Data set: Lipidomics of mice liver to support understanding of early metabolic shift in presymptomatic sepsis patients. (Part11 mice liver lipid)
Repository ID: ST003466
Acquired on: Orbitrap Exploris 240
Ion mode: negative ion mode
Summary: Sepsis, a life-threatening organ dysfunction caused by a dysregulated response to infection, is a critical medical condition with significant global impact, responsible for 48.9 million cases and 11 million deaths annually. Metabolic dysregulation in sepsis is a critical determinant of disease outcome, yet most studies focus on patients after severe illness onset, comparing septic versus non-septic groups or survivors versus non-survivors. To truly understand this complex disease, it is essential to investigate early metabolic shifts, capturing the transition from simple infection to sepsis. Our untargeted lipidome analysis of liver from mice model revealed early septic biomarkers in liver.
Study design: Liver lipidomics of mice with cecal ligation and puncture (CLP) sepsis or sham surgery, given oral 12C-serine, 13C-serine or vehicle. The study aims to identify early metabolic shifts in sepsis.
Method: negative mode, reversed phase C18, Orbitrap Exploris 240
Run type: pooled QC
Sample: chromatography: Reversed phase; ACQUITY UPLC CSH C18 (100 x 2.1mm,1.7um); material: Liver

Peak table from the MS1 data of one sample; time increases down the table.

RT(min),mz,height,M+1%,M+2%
4.02,744.135,5.7e5,62,50
4.02,667.141,5.6e5,66,38
4.02,849.112,4.8e5,81,74
4.02,711.148,2.7e5,68,57
4.02,993.379,2.4e5,85,61
4.02,203.074,1.9e5,-,-
4.02,821.117,1.7e5,70,65
4.04,965.081,3.1e5,57,46
4.05,784.069,1.5e6,62,48
4.05,249.978,4.0e5,-,-
4.05,235.926,3.8e5,-,-
4.05,221.025,3.4e5,-,-
4.05,215.869,2.6e5,-,-
4.05,205.840,2.5e5,-,-
4.05,239.949,2.2e5,-,-
4.05,225.897,2.0e5,-,-
4.05,754.076,1.8e5,-,-
4.05,885.489,1.8e5,53,-
4.06,817.502,1.8e6,52,15
4.08,903.152,5.1e5,79,73
4.08,924.074,1.7e5,47,50
4.09,656.160,9.2e5,-,-
4.10,808.036,1.4e6,63,102
4.10,803.142,9.6e5,35,-
4.10,521.082,8.4e5,45,31
4.10,828.095,6.6e5,71,65
4.10,604.461,5.6e5,41,12
4.10,831.043,2.3e5,-,-
4.10,868.049,1.8e5,65,82
4.10,248.900,1.7e5,-,-
4.10,846.011,1.6e5,64,53
4.11,297.047,1.6e6,-,-
4.11,431.032,1.3e6,34,26
4.11,719.149,9.6e5,64,80
4.11,461.116,4.9e5,40,23
4.11,593.122,4.7e5,61,-
4.11,224.027,3.3e5,-,-
4.11,298.047,3.2e5,-,-
4.11,371.066,2.7e5,33,20
4.11,225.025,2.7e5,-,-
4.11,299.044,1.9e5,-,-
4.11,867.129,1.8e5,59,49
4.12,655.159,1.6e6,-,-
4.12,657.158,7.0e5,41,19
4.12,669.119,4.3e5,56,48
4.12,723.146,3.5e5,65,-
4.12,764.550,2.0e5,68,-
4.12,656.069,1.8e5,-,-
4.12,1332.324,1.6e5,91,83
4.13,745.117,8.7e5,74,57
4.13,815.081,5.1e5,82,63
4.13,655.068,2.6e5,-,-
4.13,706.109,2.5e5,57,38
4.13,781.094,2.5e5,79,92
4.14,711.161,8.1e5,60,45
4.14,667.194,3.4e5,53,41
4.14,789.139,2.8e5,64,49
4.14,753.208,2.8e5,72,36
4.14,859.109,2.7e5,78,54
4.14,771.127,2.7e5,-,-
4.14,772.131,2.7e5,-,-
4.14,768.109,2.4e5,70,51
4.14,1271.339,2.2e5,103,106
4.14,783.162,1.9e5,57,-
4.14,800.037,1.9e5,38,35
4.14,798.033,1.6e5,74,-
4.16,748.052,1.5e6,55,95
4.16,758.080,9.7e5,59,67
4.16,519.103,8.4e5,48,24
4.16,752.047,5.7e5,49,15
4.16,740.021,5.2e5,45,46
4.16,738.022,4.3e5,50,-
4.16,645.130,4.2e5,54,84
4.16,755.168,1.8e5,63,38
4.16,1291.263,1.7e5,125,70
4.16,834.003,1.7e5,80,95
4.17,744.048,3.9e5,50,76
4.18,803.104,1.3e6,-,-
4.18,804.105,1.1e6,-,-
4.18,805.104,9.1e5,54,24
4.18,727.122,7.1e5,-,-
4.18,731.066,3.6e5,67,54
4.18,736.017,2.5e5,52,-
4.19,785.145,1.7e5,69,57
4.20,734.018,2.0e5,63,-
4.24,223.028,1.2e6,-,-
4.24,808.037,1.0e6,61,107
4.24,297.047,7.1e5,-,-
4.24,828.095,2.4e5,77,56
4.24,371.066,2.0e5,28,18
4.24,746.168,1.8e5,58,42
4.24,669.120,1.8e5,54,-
4.25,818.067,8.2e5,71,89
4.25,719.149,5.5e5,71,84
4.25,341.049,2.9e5,14,-
4.28,793.502,2.3e5,59,16
4.30,815.081,9.0e5,68,60
4.30,834.004,2.2e5,81,98
4.30,655.068,1.7e5,53,52
4.31,785.088,3.6e5,62,48
4.31,771.127,2.6e5,-,-
4.32,580.071,1.6e5,-,-
4.33,867.518,2.0e5,50,-
4.34,849.112,7.6e5,65,61
4.34,675.096,7.6e5,-,-
4.34,574.451,5.4e5,46,-
4.34,892.081,1.9e5,70,-
4.34,891.078,1.9e5,-,-
4.34,463.114,1.8e5,-,-
4.34,965.991,1.8e5,-,-
4.34,772.128,1.7e5,-,-
4.35,731.066,6.1e5,70,56
4.35,461.116,5.0e5,-,-
4.35,919.166,3.8e5,58,43
4.35,782.114,3.5e5,-,-
4.35,965.080,3.4e5,87,59
4.35,871.008,3.0e5,-,-
4.35,431.033,1.6e5,-,-
4.36,869.010,2.6e5,-,-
4.36,873.066,1.9e5,72,-
4.37,905.978,1.0e6,68,69
4.37,924.038,9.9e5,80,92
4.37,903.980,8.4e5,59,-
4.37,934.066,3.7e5,67,51
4.37,939.090,3.1e5,82,-
4.37,938.090,2.8e5,-,-
4.37,930.058,2.5e5,59,-
4.37,862.065,2.5e5,-,-
4.37,976.022,2.0e5,-,-
4.37,872.067,2.0e5,-,-
4.37,949.118,1.8e5,-,-
4.37,889.021,1.8e5,-,-
4.37,939.013,1.7e5,65,-
4.39,877.115,1.2e6,73,76
4.39,507.121,3.1e5,-,-
4.39,783.113,2.9e5,-,-
4.39,787.147,2.7e5,-,-
4.39,957.095,2.5e5,40,-
4.39,872.009,1.9e5,-,-
4.39,815.139,1.7e5,-,-
4.40,779.115,8.0e5,73,83
4.40,797.126,6.4e5,-,-
4.40,850.037,5.9e5,80,98
4.40,798.127,5.3e5,-,-
4.40,717.104,4.8e5,65,-
4.40,744.053,3.1e5,-,-
4.40,462.117,2.3e5,-,-
4.40,788.146,2.3e5,-,-
4.40,811.127,2.1e5,54,-
4.40,870.012,2.1e5,-,-
4.40,873.008,2.0e5,-,-
4.40,879.195,1.9e5,-,-
4.40,963.992,1.6e5,94,-
4.40,881.192,1.6e5,-,-
4.41,875.144,7.8e5,57,-
4.41,653.087,7.3e5,47,34
4.41,719.149,6.9e5,43,67
4.41,1337.268,3.7e5,97,-
4.41,676.096,3.1e5,-,-
4.41,857.130,3.1e5,81,-
4.41,812.033,2.6e5,-,-
4.41,824.146,2.5e5,66,51
4.41,1248.218,2.5e5,100,-
4.41,203.074,2.3e5,-,-
4.41,886.014,2.2e5,59,80
4.41,1247.218,1.8e5,-,-
4.42,297.047,8.5e5,28,-
4.42,203.087,5.4e5,-,-
4.42,788.075,4.7e5,49,66
4.42,371.066,4.6e5,30,17
4.42,299.026,3.3e5,-,-
4.42,821.065,3.1e5,-,-
4.42,373.045,2.9e5,27,-
4.42,565.090,2.7e5,43,104
4.42,445.084,2.3e5,-,-
4.42,829.094,1.9e5,-,-
4.42,816.973,1.9e5,-,-
4.42,339.200,1.7e5,-,-
4.43,593.122,1.8e6,59,36
4.43,774.021,1.6e6,55,76
4.43,1025.161,8.3e5,-,-
4.43,769.503,7.5e5,55,15
4.43,784.050,7.4e5,59,38
4.43,722.050,6.6e5,-,-
4.43,723.051,5.1e5,-,-
4.43,1115.213,4.6e5,-,-
4.43,521.082,4.3e5,46,40
4.43,860.065,3.3e5,76,-
4.43,378.918,3.2e5,-,-
4.43,447.064,2.4e5,-,-
4.43,201.071,2.2e5,-,-
4.43,719.105,2.2e5,-,-
4.43,226.966,1.8e5,-,-
4.43,817.970,1.7e5,-,-
4.43,834.034,1.7e5,-,-
4.43,418.894,1.6e5,-,-
4.44,767.988,9.2e5,45,24
4.44,1026.163,8.8e5,88,54
4.44,755.961,6.9e5,58,68
4.44,683.135,6.8e5,53,38
4.44,1116.211,5.7e5,101,67
4.44,724.050,4.7e5,39,-
4.44,824.004,4.6e5,59,79
4.44,771.108,2.7e5,50,-
4.44,720.992,2.2e5,32,40
4.44,638.833,2.0e5,-,-
4.44,780.044,2.0e5,49,-
4.44,682.138,1.8e5,-,-
4.44,786.998,1.7e5,-,-
4.45,953.122,1.3e6,79,89
4.45,769.148,6.9e5,64,54
4.45,753.964,4.7e5,72,-
4.45,815.973,3.9e5,-,-
4.45,813.975,3.5e5,63,-
4.45,739.012,2.3e5,53,56
4.45,718.995,1.8e5,-,-
4.46,805.076,7.8e5,70,65
4.46,654.302,5.6e5,28,-
4.47,695.130,1.0e6,52,35
4.48,618.477,5.1e5,41,8
4.48,704.025,1.8e5,58,87
4.48,346.177,1.6e5,-,-
4.49,564.344,8.1e5,33,-
4.49,803.142,1.8e5,38,-
4.55,789.144,8.3e5,77,59
4.56,519.103,6.2e5,47,31
4.57,645.130,1.6e5,57,83
4.59,207.837,1.7e5,-,-
4.60,725.122,7.7e5,62,40
4.60,744.048,2.2e5,50,62
4.61,256.955,6.2e5,-,-
4.61,795.147,3.3e5,75,97
4.63,848.058,7.4e5,78,88
4.63,669.120,7.1e5,63,43
4.63,858.087,4.6e5,68,56
4.63,581.068,2.5e5,39,22
4.63,221.842,2.1e5,-,-
4.63,822.166,1.9e5,70,56
4.64,210.950,6.8e5,-,-
4.64,341.049,2.7e5,-,-
4.64,299.002,2.6e5,-,-
4.65,618.477,1.9e5,46,-
4.66,219.845,3.1e5,-,-
4.68,695.130,7.7e5,61,39
4.68,881.518,2.6e5,-,-
4.69,895.083,8.0e5,78,-
4.69,907.060,1.9e5,-,-
4.70,791.143,4.9e5,-,-
4.70,847.160,4.1e5,-,-
4.74,923.141,1.1e6,69,-
4.74,941.147,8.6e5,-,-
4.74,872.186,6.1e5,-,-
4.74,200.802,5.5e5,-,-
4.74,201.302,4.4e5,-,-
4.75,828.196,1.6e6,-,-
4.75,837.175,1.4e6,59,73
4.75,783.188,1.3e6,68,44
4.75,887.119,8.2e5,-,-
4.75,507.121,8.0e5,-,-
4.75,201.052,6.3e5,-,-
4.75,845.164,3.8e5,-,-
4.76,581.140,1.2e6,-,-
4.76,227.494,7.2e5,-,-
4.77,886.052,1.5e6,-,-
4.77,902.114,1.0e6,83,68
4.77,243.053,8.3e5,-,-
4.77,886.123,7.3e5,-,-
4.77,857.117,5.5e5,-,-
4.78,242.943,8.6e5,-,-
4.78,925.141,7.8e5,-,-
4.78,440.889,6.1e5,-,-
4.78,871.185,5.6e5,-,-
4.79,888.120,5.0e5,-,-
4.80,858.115,5.1e5,-,-
4.80,579.070,4.7e5,-,-
4.80,846.165,2.9e5,-,-
4.81,654.302,4.5e5,-,-
4.81,731.177,1.9e5,-,-
4.82,893.154,6.2e5,-,-
4.82,847.160,4.3e5,-,-
4.82,889.171,2.3e5,-,-
4.82,655.158,1.6e5,-,-
4.82,858.520,1.6e5,-,-
4.83,894.156,6.1e5,83,47
4.83,922.028,2.8e5,-,-
4.83,942.072,2.7e5,77,-
4.83,918.168,1.9e5,-,-
4.83,872.544,1.8e5,-,-
4.84,892.084,1.7e6,82,95
4.84,887.051,7.6e5,51,-
4.84,944.065,3.0e5,62,-
4.84,919.032,2.0e5,-,-
4.84,939.160,1.7e5,-,-
4.85,819.517,1.0e6,52,17
4.85,695.129,8.1e5,68,36
4.85,907.061,3.2e5,56,-
4.88,861.108,2.1e5,-,-
4.90,934.067,5.2e5,-,-
4.90,903.979,5.0e5,-,-
4.90,921.029,2.9e5,-,-
4.90,938.090,2.5e5,-,-
4.90,941.087,2.4e5,-,-
4.90,889.050,1.6e5,-,-
4.91,857.131,1.5e6,82,58
4.91,924.037,1.1e6,92,94
4.91,203.087,9.4e5,-,-
4.91,653.090,6.0e5,66,43
4.91,787.148,4.9e5,69,-
4.91,203.074,3.7e5,-,-
4.91,936.067,2.9e5,-,-
4.91,939.092,2.7e5,-,-
4.91,843.035,2.3e5,-,-
4.91,815.141,2.0e5,-,-
4.91,719.147,1.7e5,-,-
4.92,699.094,1.2e6,66,52
4.92,806.135,1.1e6,79,55
4.92,905.980,6.6e5,85,65
4.92,581.049,6.3e5,57,46
4.92,717.105,5.6e5,64,55
4.92,955.094,5.2e5,78,64
4.92,869.010,3.8e5,54,97
4.92,872.067,3.0e5,74,74
4.92,948.116,2.8e5,89,67
4.92,974.020,2.5e5,73,-
4.92,963.989,2.2e5,75,108
4.92,879.039,1.8e5,-,-
4.93,919.166,5.2e5,80,66
4.93,935.068,2.8e5,-,-
4.93,849.112,2.5e5,77,90
4.93,818.067,2.0e5,-,-
4.93,339.200,1.8e5,-,-
4.93,721.146,1.7e5,-,-
4.94,940.088,2.2e5,-,-
4.94,873.011,2.0e5,-,-
4.94,911.111,1.8e5,-,-
4.95,800.141,4.9e5,-,-
4.95,802.138,2.5e5,-,-
4.97,889.101,2.3e5,-,-
4.97,904.112,1.6e5,-,-
4.98,794.172,4.0e5,-,-
4.98,890.098,2.2e5,84,-
4.98,941.147,1.6e5,-,-
4.99,798.528,2.9e5,47,-
4.99,739.156,1.7e5,70,50
5.00,793.168,3.7e5,-,-
5.02,670.121,1.7e5,-,-
5.03,829.134,6.0e5,72,55
5.03,784.492,3.3e5,43,16
5.03,848.057,2.4e5,72,81
5.03,669.120,2.2e5,-,-
5.03,579.070,1.8e5,44,34
5.03,922.560,1.8e5,50,-
5.04,341.049,3.1e5,11,-
5.06,848.544,5.8e5,54,18
5.09,803.105,6.7e5,71,55
5.09,849.111,3.7e5,85,82
5.09,919.075,3.1e5,66,66
5.09,893.155,2.6e5,81,71
5.09,917.098,2.1e5,82,-
5.09,1067.115,2.0e5,76,-
5.09,839.082,2.0e5,62,97
5.10,953.122,1.1e6,79,88
5.10,817.157,6.1e5,76,62
5.10,859.129,3.4e5,70,65
5.10,727.108,3.1e5,-,-
5.10,1069.100,2.4e5,78,58
5.10,989.098,2.1e5,64,95
5.11,704.026,1.7e6,52,99
5.11,724.083,1.2e6,59,34
5.11,728.108,6.1e5,65,64
5.11,708.021,5.6e5,-,-
5.11,999.129,4.1e5,97,86
5.11,738.136,3.7e5,-,-
5.11,695.996,3.5e5,45,61
5.11,693.997,2.7e5,52,-
5.11,205.840,1.9e5,-,-
5.13,588.467,6.4e5,43,-
5.13,662.084,4.4e5,68,38
5.13,219.845,3.4e5,-,-
5.13,764.037,3.2e5,73,85
5.13,739.136,3.1e5,62,31
5.14,667.135,1.7e6,55,44
5.14,563.130,6.5e5,57,29
5.14,745.111,5.2e5,68,59
5.14,623.168,3.4e5,50,34
5.14,795.518,2.6e5,66,-
5.14,371.066,2.2e5,-,-
5.14,507.121,2.1e5,39,-
5.14,769.148,1.9e5,61,66
5.14,774.065,1.6e5,77,56
5.15,709.182,3.4e5,67,38
5.15,221.025,3.3e5,-,-
5.15,709.022,2.4e5,-,-
5.15,221.842,2.4e5,-,-
5.15,754.008,1.9e5,47,92
5.15,533.155,1.6e5,-,-
5.16,671.099,1.2e6,61,46
5.16,256.955,7.8e5,-,-
5.16,461.116,5.6e5,39,26
5.16,729.177,4.3e5,67,43
